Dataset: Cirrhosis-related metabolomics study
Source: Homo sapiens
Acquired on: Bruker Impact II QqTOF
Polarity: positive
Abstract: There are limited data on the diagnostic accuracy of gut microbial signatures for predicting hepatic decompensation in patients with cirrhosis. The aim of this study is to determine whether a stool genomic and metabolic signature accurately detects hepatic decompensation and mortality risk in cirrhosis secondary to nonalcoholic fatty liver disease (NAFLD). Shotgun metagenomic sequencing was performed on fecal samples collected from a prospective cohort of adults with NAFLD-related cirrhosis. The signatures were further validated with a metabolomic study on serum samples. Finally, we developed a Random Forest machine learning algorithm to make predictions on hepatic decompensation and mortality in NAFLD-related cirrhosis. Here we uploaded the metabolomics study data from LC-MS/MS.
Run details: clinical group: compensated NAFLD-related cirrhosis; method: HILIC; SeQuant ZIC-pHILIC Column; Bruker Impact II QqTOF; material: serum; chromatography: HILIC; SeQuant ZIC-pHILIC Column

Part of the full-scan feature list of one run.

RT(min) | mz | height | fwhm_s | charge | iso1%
25.48 | 329.210 | 5.7e2 | 11 | - | -
25.50 | 159.048 | 4.9e2 | 7 | - | -
25.53 | 82.026 | 7.0e2 | 6 | - | -
25.55 | 116.985 | 7.3e2 | 3 | - | -
25.57 | 235.048 | 4.3e2 | 3 | - | -
25.58 | 155.972 | 5.3e2 | 5 | - | -
25.59 | 221.085 | 6.4e2 | 12 | - | -
25.63 | 177.005 | 6.3e2 | 6 | - | -
25.65 | 81.031 | 8.6e2 | 42 | - | -
25.65 | 201.058 | 5.7e2 | 3 | - | -
25.65 | 141.038 | 5.6e2 | 2 | - | -
25.68 | 125.070 | 5.0e2 | 5 | - | -
25.69 | 329.212 | 7.3e2 | 8 | - | -
25.72 | 163.016 | 8.3e2 | 26 | - | -
25.72 | 329.209 | 5.7e2 | 4 | - | -
25.72 | 201.058 | 6.3e2 | 6 | - | -
25.75 | 141.038 | 4.6e2 | 3 | - | -
25.75 | 162.033 | 4.4e2 | 2 | - | -
25.76 | 158.995 | 6.9e2 | 31 | - | -
25.77 | 237.063 | 3.8e2 | 4 | - | -
25.77 | 128.070 | 5.2e2 | 3 | - | -
25.79 | 329.210 | 8.2e2 | 17 | - | -
25.79 | 217.037 | 8.4e2 | 20 | - | -
25.80 | 203.074 | 7.8e2 | 23 | - | -
25.81 | 219.054 | 4.5e2 | 3 | - | -
25.85 | 221.086 | 9.5e2 | 13 | - | -
25.85 | 82.026 | 9.1e2 | 2 | - | -
25.88 | 177.005 | 7.5e2 | 14 | - | -
25.90 | 235.048 | 4.6e2 | 11 | - | -
25.93 | 221.087 | 7.4e2 | 3 | - | -
25.93 | 116.985 | 5.8e2 | 4 | - | -
25.93 | 125.070 | 4.9e2 | 4 | - | -
25.94 | 132.100 | 4.4e2 | 3 | - | -
25.95 | 73.065 | 5.9e2 | 6 | - | -
25.97 | 201.059 | 6.3e2 | 10 | - | -
25.98 | 203.073 | 7.0e2 | 6 | - | -
26.00 | 141.038 | 7.4e2 | 26 | - | -
26.00 | 177.004 | 4.7e2 | 2 | - | -
26.08 | 175.026 | 7.9e2 | 20 | - | -
26.08 | 158.995 | 5.7e2 | 15 | - | -
